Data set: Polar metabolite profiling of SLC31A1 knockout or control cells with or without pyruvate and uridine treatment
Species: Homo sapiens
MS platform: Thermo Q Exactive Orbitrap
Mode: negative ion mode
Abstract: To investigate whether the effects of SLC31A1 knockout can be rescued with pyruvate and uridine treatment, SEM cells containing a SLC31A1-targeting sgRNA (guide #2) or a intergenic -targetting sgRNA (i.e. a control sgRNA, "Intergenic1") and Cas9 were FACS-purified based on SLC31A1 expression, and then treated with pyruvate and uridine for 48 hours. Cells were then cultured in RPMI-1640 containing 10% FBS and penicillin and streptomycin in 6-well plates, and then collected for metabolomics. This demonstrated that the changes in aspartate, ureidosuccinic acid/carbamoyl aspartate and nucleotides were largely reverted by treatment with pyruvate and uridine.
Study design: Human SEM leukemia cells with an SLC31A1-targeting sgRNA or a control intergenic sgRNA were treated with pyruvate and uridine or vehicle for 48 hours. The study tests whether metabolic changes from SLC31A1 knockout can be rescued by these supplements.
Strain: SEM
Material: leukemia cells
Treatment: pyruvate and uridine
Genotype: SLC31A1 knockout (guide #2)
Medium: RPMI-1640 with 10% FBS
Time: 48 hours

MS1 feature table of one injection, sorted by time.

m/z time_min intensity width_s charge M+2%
142.051 7.17 9.0e4 27 - -
371.063 7.17 8.6e4 21 - -
147.057 7.17 8.2e4 7 - -
285.025 7.17 8.2e4 7 - -
303.036 7.19 1.6e6 43 1 -
293.052 7.19 1.4e6 47 1 4
380.986 7.19 1.3e6 38 - -
233.048 7.19 9.5e5 7 1 -
201.041 7.19 9.2e5 60 - -
259.046 7.19 7.9e5 42 - -
189.021 7.19 6.9e5 10 - -
113.024 7.19 6.4e5 49 - -
187.025 7.19 6.2e5 42 - -
263.066 7.19 6.1e5 21 1 -
460.078 7.19 4.5e5 19 - -
183.030 7.19 3.5e5 37 - -
125.024 7.19 2.9e5 55 - -
159.030 7.19 2.4e5 39 - -
228.997 7.19 2.2e5 21 - -
151.061 7.19 1.9e5 13 - -
127.040 7.19 1.9e5 45 - -
389.090 7.19 1.7e5 7 - -
232.051 7.19 1.7e5 6 - -
485.078 7.19 1.7e5 19 - -
469.084 7.19 1.5e5 26 1 -
292.011 7.19 1.3e5 19 - -
276.044 7.19 1.3e5 18 - -
123.015 7.19 1.2e5 10 - -
112.012 7.19 1.2e5 22 - -
454.093 7.19 1.1e5 22 - -
183.041 7.19 1.1e5 9 - -
125.002 7.19 9.7e4 7 - -
219.015 7.19 8.9e4 10 - -
423.080 7.21 8.9e4 13 - -
243.051 7.22 8.6e5 41 - -
172.033 7.22 6.5e5 22 - -
121.041 7.22 1.9e5 43 - -
229.083 7.22 1.5e5 37 - -
197.996 7.22 1.4e5 7 - -
279.073 7.22 1.1e5 30 - -
345.083 7.24 3.1e5 32 - -
394.912 7.24 1.7e5 7 - -
261.033 7.24 1.3e5 24 - -
261.091 7.24 1.3e5 25 - -
261.039 7.24 1.1e5 21 - -
367.007 7.24 1.6e6 66 1 -
153.020 7.24 7.3e5 28 - -
453.089 7.24 6.8e5 22 - -
531.117 7.24 6.3e5 21 - -
71.014 7.24 4.5e5 6 - -
287.058 7.24 4.1e5 25 - -
351.012 7.24 3.4e5 56 1 -
242.028 7.24 3.2e5 27 1 8
107.024 7.24 3.1e5 16 - -
221.030 7.24 2.1e5 27 - -
187.098 7.24 1.8e5 28 - -
154.003 7.24 1.8e5 9 - -
406.044 7.24 1.7e5 30 - -
170.046 7.24 1.5e5 31 - -
115.040 7.24 1.1e5 22 - -
563.107 7.24 1.1e5 31 1 -
279.036 7.24 1.1e5 16 - -
573.091 7.24 9.7e4 30 - -
249.026 7.24 9.2e4 18 - -
260.948 7.24 8.4e4 7 - -
106.023 7.27 1.1e6 24 - -
218.036 7.27 1.0e6 16 - -
487.094 7.27 3.2e5 21 1 -
182.995 7.27 3.0e5 54 - -
214.036 7.27 2.3e5 22 - -
213.041 7.27 1.9e5 54 - -
260.054 7.27 1.6e5 16 - -
104.991 7.27 1.5e5 15 - -
151.994 7.27 1.1e5 15 - -
202.044 7.27 1.1e5 13 - -
228.052 7.27 8.7e4 10 - -
100.012 7.27 8.0e4 6 - -
425.058 7.28 1.6e5 28 - -
449.057 7.28 9.4e4 15 - -
137.036 7.29 3.0e5 54 - -
105.023 7.29 2.7e5 13 - -
182.094 7.29 2.0e5 16 - -
153.992 7.29 2.0e5 9 - -
369.003 7.29 1.9e5 29 - -
73.029 7.29 1.9e5 61 - -
225.041 7.29 1.7e5 9 - -
530.121 7.29 1.7e5 19 - -
96.009 7.29 1.3e5 46 - -
199.171 7.29 1.2e5 31 - -
179.056 7.29 1.1e5 7 - -
173.034 7.29 7.8e4 6 - -
426.080 7.29 7.8e4 18 - -
190.094 7.31 1.6e6 15 - -
374.079 7.31 3.6e5 19 - -
301.069 7.31 2.7e5 21 - -
297.047 7.31 2.7e5 19 - -
105.016 7.31 2.5e5 7 - -
393.068 7.31 1.5e5 33 - -
237.125 7.31 1.2e5 51 - -
109.029 7.31 1.1e5 37 - -
471.100 7.31 8.9e4 27 - -
189.091 7.31 8.2e4 15 - -
366.970 7.31 8.1e4 13 - -
790.943 7.34 1.1e6 4 - -
350.976 7.34 9.8e5 4 1 9
276.988 7.34 5.1e5 4 - -
260.993 7.34 3.8e5 4 - -
394.939 7.34 3.6e5 9 - -
275.980 7.34 3.5e5 4 - -
394.992 7.34 3.2e5 9 - -
362.993 7.34 2.8e5 4 - -
220.035 7.34 2.7e5 15 1 -
303.975 7.34 2.7e5 4 - -
110.991 7.34 2.5e5 10 - -
273.977 7.34 2.5e5 4 - -
108.004 7.34 2.2e5 37 - -
199.991 7.34 2.0e5 52 - -
143.108 7.34 1.7e5 63 - -
137.024 7.34 1.6e5 57 - -
261.980 7.34 1.5e5 4 - -
197.977 7.34 1.4e5 6 - -
321.985 7.34 1.1e5 4 - -
395.170 7.34 8.1e4 4 - -
94.030 7.34 8.0e4 12 - -
245.078 7.36 1.0e5 25 - -
164.989 7.36 4.4e5 43 - -
193.036 7.36 3.3e5 43 - -
248.078 7.36 2.2e5 59 - -
166.054 7.36 1.9e5 33 - -
154.003 7.36 1.6e5 18 - -
532.120 7.36 1.5e5 22 - -
181.014 7.36 1.2e5 10 - -
232.052 7.36 1.1e5 6 - -
784.155 7.36 1.1e5 10 - -
257.031 7.39 1.5e6 21 1 -
375.075 7.39 1.4e6 20 1 -
87.009 7.39 9.8e5 54 - -
215.020 7.39 4.8e5 37 - -
476.086 7.39 3.3e5 19 1 -
320.044 7.39 3.0e5 18 - -
330.047 7.39 2.2e5 24 - -
105.048 7.39 1.3e5 19 - -
593.119 7.39 1.1e5 22 - -
251.041 7.39 1.1e5 19 - -
253.002 7.39 1.1e5 6 - -
263.058 7.39 1.0e5 10 - -
503.086 7.39 9.4e4 21 - -
206.031 7.41 1.3e6 28 1 -
102.020 7.41 3.8e5 54 - -
183.000 7.41 3.1e5 40 - -
479.085 7.41 2.6e5 24 - -
105.023 7.41 1.7e5 12 - -
474.087 7.41 1.3e5 22 - -
256.237 7.41 1.3e5 57 - -
115.040 7.41 9.4e4 16 - -
123.015 7.41 8.2e4 6 - -
158.046 7.41 7.7e4 16 - -
478.100 7.43 8.1e4 18 - -
149.046 7.44 7.5e5 24 - -
276.987 7.44 4.1e5 3 - -
98.025 7.44 2.7e5 57 - -
323.044 7.44 2.1e5 19 - -
125.007 7.44 1.3e5 45 - -
347.062 7.44 1.3e5 24 - -
129.031 7.44 1.1e5 27 - -
475.091 7.44 1.1e5 24 - -
251.998 7.44 1.1e5 15 - -
225.004 7.44 9.6e4 9 - -
195.051 7.44 8.1e4 7 - -
162.041 7.46 7.1e5 36 - -
118.015 7.46 1.6e5 28 - -
364.054 7.46 1.4e5 18 - -
325.067 7.46 9.6e4 18 - -
224.002 7.46 8.9e4 10 - -
398.059 7.46 8.5e4 24 - -
325.998 7.49 1.9e5 18 - -
157.014 7.49 1.0e5 15 - -
293.069 7.49 8.4e4 15 - -
122.007 7.49 7.9e4 7 - -
76.970 7.51 3.9e5 36 - -
229.036 7.51 2.7e5 24 - -
382.064 7.51 2.2e5 19 - -
171.139 7.51 9.4e4 28 - -
347.026 7.51 7.9e4 4 - -
80.965 7.54 1.4e6 39 - -
229.987 7.54 1.3e6 3 1 -
586.993 7.54 7.5e5 3 1 -
276.988 7.54 6.7e5 3 - -
350.976 7.54 5.6e5 3 1 -
260.993 7.54 4.3e5 3 - -
122.991 7.54 4.2e5 36 - -
275.980 7.54 2.5e5 4 - -
303.975 7.54 2.2e5 4 - -
74.025 7.54 2.2e5 58 - -
273.977 7.54 2.1e5 3 - -
401.057 7.54 2.0e5 34 - -
93.035 7.54 1.9e5 33 - -
398.959 7.54 1.8e5 4 - -
419.064 7.54 1.5e5 19 - -
304.048 7.54 1.5e5 21 - -
261.980 7.54 1.5e5 4 - -
135.986 7.54 1.5e5 19 - -
197.977 7.54 1.5e5 22 - -
270.946 7.54 1.4e5 10 - -
197.979 7.54 1.3e5 7 - -
416.947 7.54 1.3e5 9 - -
156.001 7.54 1.2e5 22 - -
228.013 7.54 1.2e5 6 - -
242.177 7.54 1.1e5 39 - -
407.063 7.54 1.0e5 5 - -
124.994 7.54 1.0e5 7 - -
151.995 7.54 1.0e5 12 - -
625.952 7.54 8.9e4 4 - -
321.985 7.54 8.9e4 3 - -
176.028 7.54 8.7e4 13 - -
505.065 7.54 8.5e4 18 - -
136.994 7.54 8.5e4 7 - -
322.048 7.54 8.3e4 9 - -
139.998 7.54 8.2e4 6 - -
405.048 7.54 7.9e4 13 - -
305.069 7.54 7.7e4 15 - -
575.108 7.56 1.7e5 20 - -
523.074 7.56 1.1e5 15 - -
272.944 7.56 1.1e5 12 - -
341.975 7.56 9.7e4 24 - -
403.061 7.56 2.6e5 14 - -
154.004 7.56 1.5e5 16 - -
197.997 7.56 1.5e5 15 - -
146.025 7.56 1.4e5 55 - -
170.010 7.56 1.3e5 60 - -
201.088 7.56 1.1e5 12 - -
322.981 7.56 1.0e5 61 - -
189.052 7.59 2.3e5 28 - -
96.977 7.59 1.6e5 31 - -
148.033 7.59 1.5e5 49 - -
571.077 7.59 1.3e5 14 - -
381.079 7.59 1.2e5 21 - -
408.059 7.59 8.8e4 15 - -
245.078 7.59 7.6e4 5 - -
272.089 7.61 2.5e5 18 1 -
131.018 7.61 3.0e5 16 - -
218.031 7.61 2.3e5 49 - -
219.176 7.61 1.8e5 43 - -
331.049 7.61 1.8e5 40 - -
365.073 7.61 1.7e5 28 - -
301.057 7.61 1.6e5 15 - -
151.997 7.61 1.5e5 9 - -
390.049 7.61 1.3e5 19 - -
388.089 7.61 1.2e5 17 - -
200.104 7.61 9.7e4 8 - -
366.971 7.61 9.6e4 5 - -
192.052 7.61 7.7e4 6 - -
391.089 7.64 6.9e5 25 - -
432.084 7.64 3.4e5 14 - -
364.041 7.64 2.6e5 14 - -
91.022 7.64 2.4e5 37 - -
351.075 7.64 2.2e5 12 - -
262.057 7.64 1.8e5 19 - -
375.057 7.64 1.4e5 33 - -
153.990 7.64 1.4e5 21 - -
361.058 7.64 1.3e5 15 - -
112.004 7.64 1.1e5 6 - -
87.045 7.64 1.0e5 16 - -
139.005 7.64 9.7e4 9 - -
351.039 7.64 9.4e4 12 - -
116.983 7.64 9.1e4 19 - -
409.079 7.64 9.1e4 8 - -
124.040 7.64 8.5e4 16 - -
277.145 7.64 7.9e4 42 - -
169.008 7.64 7.5e4 6 - -
433.080 7.66 1.4e6 12 1 -
362.042 7.66 4.2e5 16 - -
419.084 7.66 2.9e5 27 - -
378.049 7.66 2.9e5 14 1 -
475.054 7.66 1.2e5 13 - -
465.070 7.66 1.1e5 14 - -
86.025 7.66 3.2e5 45 - -
95.980 7.66 2.4e5 34 - -
179.056 7.66 2.3e5 22 - -
100.040 7.66 2.3e5 39 - -
234.062 7.66 1.5e5 16 - -
333.083 7.66 1.4e5 31 - -
445.100 7.66 1.3e5 31 - -
130.051 7.66 1.3e5 30 - -
216.052 7.66 1.1e5 12 - -
84.009 7.66 1.0e5 15 - -
379.069 7.66 1.0e5 18 - -
363.075 7.68 4.1e5 9 1 -
191.056 7.69 4.9e5 10 - -
223.046 7.69 3.6e5 17 - -
110.025 7.69 3.4e5 57 - -
425.094 7.69 2.8e5 22 - -
402.992 7.69 1.5e5 13 1 -
173.046 7.69 1.5e5 16 - -
405.086 7.69 1.2e5 16 - -
154.002 7.69 1.2e5 7 - -
382.053 7.69 1.1e5 10 - -
181.062 7.69 9.6e4 9 - -
309.083 7.69 9.3e4 11 - -
183.078 7.69 8.9e4 9 - -
354.012 7.69 8.7e4 13 - -
262.018 7.71 2.9e5 7 - -
380.065 7.71 2.8e5 10 - -
204.052 7.71 2.1e5 9 - -
380.052 7.71 2.1e5 13 - -
154.004 7.71 1.6e5 9 - -
197.996 7.71 1.4e5 6 - -
459.100 7.71 1.3e5 21 - -
175.014 7.71 1.3e5 19 - -
192.040 7.71 1.2e5 7 - -
201.982 7.71 1.2e5 16 - -
156.001 7.71 1.2e5 6 - -
437.074 7.71 1.0e5 28 - -
171.103 7.71 9.9e4 18 - -
366.970 7.71 9.2e4 6 - -
161.046 7.71 7.7e4 10 - -
381.049 7.73 7.9e5 13 - -
353.009 7.73 6.3e5 13 - -
477.070 7.73 3.1e5 14 - -
295.068 7.73 2.4e5 16 - -
495.080 7.73 2.0e5 15 - -
395.064 7.73 1.3e5 13 - -
389.073 7.74 7.0e5 24 1 -
71.014 7.74 5.0e5 24 - -
327.048 7.74 4.5e5 19 - -
362.055 7.74 4.3e5 15 - -
449.075 7.74 2.6e5 12 - -
305.024 7.74 1.9e5 7 - -
362.079 7.74 1.4e5 11 - -
169.051 7.74 1.2e5 33 - -
128.983 7.74 1.1e5 10 - -
339.057 7.74 1.1e5 12 - -
247.027 7.74 8.6e4 4 - -
89.007 7.74 8.6e4 7 - -
263.041 7.76 2.9e5 27 - -
349.015 7.76 2.7e5 11 1 -
258.023 7.76 1.5e5 8 - -
287.053 7.76 1.3e5 12 - -
349.059 7.76 1.1e5 33 - -
202.044 7.76 9.4e4 14 - -
328.014 7.76 8.5e4 9 - -
397.009 7.76 7.6e4 12 - -
276.041 7.78 5.5e5 15 - -
345.028 7.78 1.2e5 16 - -
421.080 7.78 8.2e4 15 - -
291.053 7.79 8.3e5 12 - -
160.992 7.79 4.7e5 28 - -
213.982 7.79 4.1e5 54 - -
290.057 7.79 2.6e5 7 - -
283.067 7.79 2.2e5 21 - -
392.092 7.79 1.5e5 27 - -
163.012 7.79 1.5e5 7 - -
247.063 7.79 1.3e5 12 - -
397.063 7.79 1.2e5 13 - -
275.022 7.79 1.1e5 2 - -
231.032 7.79 1.0e5 7 - -
199.170 7.79 8.2e4 6 - -
335.086 7.81 2.0e5 10 - -
335.011 7.81 1.8e5 10 - -
335.077 7.81 1.4e5 10 - -
334.990 7.81 8.6e4 9 - -
155.000 7.81 9.4e5 10 - -
163.079 7.81 3.8e5 10 - -
189.021 7.81 2.1e5 10 - -
396.972 7.81 1.9e5 7 - -
220.984 7.81 1.8e5 10 - -
266.999 7.81 1.7e5 13 - -
365.013 7.81 1.4e5 15 - -
447.077 7.81 1.0e5 18 - -
315.034 7.81 1.0e5 19 - -
322.998 7.81 9.3e4 9 - -
309.049 7.81 9.0e4 7 - -
222.981 7.81 8.2e4 6 - -
247.094 7.81 7.6e4 9 - -
366.073 7.84 6.9e5 8 - -
446.991 7.84 6.9e5 9 1 -
174.013 7.84 6.1e5 24 - -
353.054 7.84 4.5e5 10 - -
133.014 7.84 4.3e5 33 - -
515.035 7.84 4.1e5 6 1 -
127.999 7.84 2.7e5 45 - -
124.988 7.84 2.5e5 24 - -
102.976 7.84 2.3e5 9 - -
267.072 7.84 2.1e5 10 - -
359.084 7.84 1.8e5 7 - -
185.987 7.84 1.6e5 40 - -
129.056 7.84 1.3e5 16 - -
352.057 7.84 1.1e5 9 - -
366.970 7.84 9.5e4 6 - -
244.023 7.84 8.6e4 7 - -
349.040 7.86 1.3e6 12 1 -
201.052 7.86 6.8e5 12 - -
211.001 7.86 5.0e5 10 - -
167.021 7.86 3.2e5 10 - -
212.057 7.86 2.3e5 13 - -
353.036 7.86 2.0e5 12 - -
377.035 7.86 1.7e5 13 - -
345.068 7.86 1.2e5 6 - -
280.983 7.86 1.2e5 4 - -
562.066 7.86 9.6e4 4 - -
